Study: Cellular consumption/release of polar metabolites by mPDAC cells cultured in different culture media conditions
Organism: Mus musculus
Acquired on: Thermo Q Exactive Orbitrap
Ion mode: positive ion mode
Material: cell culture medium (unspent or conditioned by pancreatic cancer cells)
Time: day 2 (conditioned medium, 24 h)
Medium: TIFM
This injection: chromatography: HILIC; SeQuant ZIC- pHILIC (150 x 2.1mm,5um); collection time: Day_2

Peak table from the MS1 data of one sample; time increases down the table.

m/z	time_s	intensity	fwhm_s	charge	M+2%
195.150	437	4.6e5	16	1	-
116.073	437	2.0e5	16	-	-
144.077	437	1.5e5	29	-	-
638.047	437	1.0e5	6	-	-
193.059	437	8.8e4	20	-	-
267.079	437	8.3e4	17	-	-
166.094	437	7.1e4	11	-	-
253.124	437	7.0e4	13	-	-
223.101	437	6.8e4	17	-	-
229.155	437	6.8e4	19	-	-
168.066	437	5.8e4	44	-	-
146.083	438	1.3e5	14	-	-
166.054	438	1.3e5	35	-	-
264.167	438	1.3e5	16	-	-
289.161	438	7.5e4	11	-	-
79.990	438	5.7e4	23	-	-
586.863	438	4.9e4	26	-	-
296.157	439	4.2e5	11	-	-
129.076	439	3.7e5	14	-	-
118.083	439	1.1e5	8	-	-
141.066	439	8.7e4	25	-	-
172.080	439	6.9e4	19	-	-
202.108	439	6.0e4	32	-	-
142.160	439	5.3e4	11	-	-
175.072	439	5.2e4	8	-	-
297.218	439	4.9e4	11	-	-
209.154	439	4.3e4	16	-	-
168.097	439	4.2e4	7	-	-
269.071	440	1.0e5	16	-	-
317.208	440	9.5e4	11	-	-
267.167	440	9.4e4	10	-	-
192.062	440	5.6e4	6	-	-
129.066	442	1.5e5	19	-	-
151.036	442	8.1e4	20	-	-
236.150	442	7.3e4	16	-	-
526.433	442	7.1e4	26	-	-
335.009	442	6.8e4	8	-	-
175.108	442	6.3e4	17	-	-
200.104	442	5.4e4	13	-	-
169.098	442	5.4e4	42	-	-
177.124	442	5.0e4	11	-	-
391.962	442	4.6e4	14	-	-
405.200	442	4.6e4	13	-	-
196.111	443	6.9e5	10	-	-
172.061	443	4.2e5	8	-	-
218.093	443	3.2e5	11	-	-
178.123	443	3.0e5	37	-	-
157.061	443	2.2e5	12	-	-
251.124	443	1.9e5	8	-	-
172.072	443	1.3e5	10	-	-
268.151	443	1.1e5	12	-	-
167.101	443	1.1e5	17	-	-
183.161	443	9.9e4	51	-	-
248.114	443	9.7e4	19	-	-
212.105	443	8.9e4	10	-	-
358.271	443	7.9e4	13	-	-
227.043	443	6.9e4	6	-	-
238.200	443	5.7e4	25	-	-
187.072	443	5.6e4	8	-	-
171.121	443	5.2e4	10	-	-
154.050	443	5.1e4	8	-	-
388.343	443	4.3e4	22	-	-
250.140	443	4.3e4	8	-	-
138.095	444	2.4e5	10	-	-
209.114	444	1.4e5	8	-	-
226.083	444	8.3e4	12	-	-
553.782	444	5.5e4	8	-	-
108.068	444	4.7e4	8	-	-
638.068	444	4.6e4	10	-	-
237.087	444	4.4e4	12	-	-
261.122	445	3.8e5	36	1	-
161.074	445	2.6e5	7	-	-
292.151	445	1.7e5	10	-	-
158.082	445	1.2e5	31	-	-
147.081	445	7.0e4	18	-	-
444.896	445	6.5e4	25	-	-
186.149	445	6.4e4	18	-	-
399.892	445	5.6e4	13	-	-
268.143	445	5.2e4	6	-	-
104.076	445	5.0e4	7	-	-
142.117	445	4.1e4	11	-	-
152.102	446	2.5e5	8	-	-
174.039	446	2.4e5	13	-	-
161.093	446	8.8e4	18	-	-
140.048	446	8.6e4	5	-	-
134.091	446	8.3e4	10	-	-
173.093	446	6.3e4	36	-	-
121.040	446	6.2e4	5	-	-
106.075	446	5.8e4	20	-	-
369.178	446	5.5e4	7	-	-
186.161	446	5.1e4	18	-	-
234.088	446	4.9e4	7	-	-
157.074	448	9.0e5	16	-	-
86.060	448	2.9e5	100	-	-
179.056	448	1.4e5	14	-	-
301.172	448	9.8e4	18	-	-
180.077	448	9.8e4	14	-	-
104.067	448	9.0e4	17	-	-
228.099	448	8.2e4	12	-	-
173.117	448	7.3e4	32	-	-
120.066	448	6.9e4	54	-	-
179.049	448	6.1e4	12	-	-
192.112	448	4.9e4	12	-	-
156.071	448	4.8e4	7	-	-
184.072	449	7.5e5	12	1	-
162.097	449	1.1e5	34	-	-
302.276	449	9.1e4	18	-	-
255.121	449	7.4e4	12	-	-
260.138	449	5.7e4	11	-	-
215.066	449	4.9e4	11	-	-
148.061	449	4.5e4	11	-	-
231.134	449	4.0e4	13	-	-
223.150	450	9.0e4	16	-	-
316.191	450	8.6e4	22	-	-
600.851	450	6.6e4	18	-	-
181.100	450	5.5e4	7	-	-
284.135	450	5.2e4	10	-	-
89.079	450	5.2e4	31	-	-
208.134	450	4.9e4	32	-	-
136.043	451	8.8e4	53	-	-
191.096	451	5.5e4	7	-	-
130.106	451	5.4e4	8	-	-
276.145	451	5.2e4	14	-	-
137.083	453	1.5e5	19	-	-
173.165	453	1.0e5	22	-	-
144.928	453	5.5e4	41	-	-
102.092	453	4.7e4	7	-	-
243.080	454	2.4e5	12	-	-
283.073	454	2.1e5	13	-	-
195.135	454	1.9e5	17	-	-
174.149	454	6.1e4	20	-	-
191.104	454	5.5e4	6	-	-
118.081	455	3.4e5	16	-	-
280.166	455	2.4e5	69	-	-
157.170	455	9.4e4	53	-	-
118.069	455	9.1e4	5	-	-
107.674	455	7.8e4	13	-	-
227.114	455	7.1e4	20	-	-
198.124	455	6.6e4	31	-	-
354.338	455	5.9e4	40	-	-
243.135	455	4.7e4	23	-	-
119.084	456	2.4e5	8	-	-
247.149	456	2.1e5	8	-	-
378.170	456	1.5e5	8	-	-
177.116	456	1.0e5	12	-	-
158.097	456	8.5e4	50	-	-
287.082	456	7.2e4	13	-	-
213.088	456	6.9e4	19	-	-
182.049	456	5.8e4	20	-	-
171.138	456	5.7e4	16	-	-
140.119	456	5.6e4	19	-	-
281.136	456	4.3e4	12	-	-
170.093	457	6.8e5	13	1	-
264.156	457	5.8e5	10	-	-
261.145	457	4.1e5	12	1	-
84.081	457	3.2e5	14	-	-
130.092	457	2.7e5	14	-	-
588.192	457	2.3e5	14	1	-
159.511	457	1.4e5	10	-	-
392.288	457	9.0e4	26	-	-
184.109	457	8.1e4	13	-	-
130.099	457	8.0e4	14	-	-
213.143	457	6.5e4	40	-	-
75.114	457	4.8e4	13	-	-
138.044	457	4.7e4	16	-	-
318.301	457	4.5e4	8	-	-
152.033	457	4.4e4	14	-	-
130.082	459	2.6e5	13	-	-
118.097	459	2.1e5	13	-	-
178.108	459	1.5e5	14	-	-
236.145	459	1.5e5	17	-	-
131.084	459	1.4e5	12	-	-
182.132	459	1.2e5	7	-	-
360.199	459	1.2e5	10	-	-
244.119	459	1.1e5	36	-	-
130.107	459	9.1e4	8	-	-
187.108	459	8.1e4	29	-	-
368.219	459	8.0e4	13	-	-
346.195	459	6.5e4	14	-	-
662.497	459	6.1e4	37	-	-
142.123	459	5.9e4	12	-	-
216.328	459	5.9e4	16	-	-
578.868	459	5.4e4	16	-	-
268.015	459	4.9e4	22	-	-
118.082	460	9.5e5	11	-	-
118.083	460	8.5e5	12	-	-
423.998	460	1.9e5	8	-	-
122.100	460	1.6e5	12	-	-
638.045	460	1.3e5	13	-	-
295.130	460	1.1e5	16	-	-
164.130	460	1.0e5	13	-	-
553.787	460	8.8e4	7	-	-
130.101	460	7.6e4	13	-	-
100.076	460	6.5e4	32	-	-
469.809	460	6.4e4	14	-	-
250.891	460	6.3e4	24	-	-
203.103	460	6.2e4	30	-	-
500.298	460	5.4e4	7	-	-
411.563	460	5.4e4	16	-	-
401.248	460	4.8e4	12	-	-
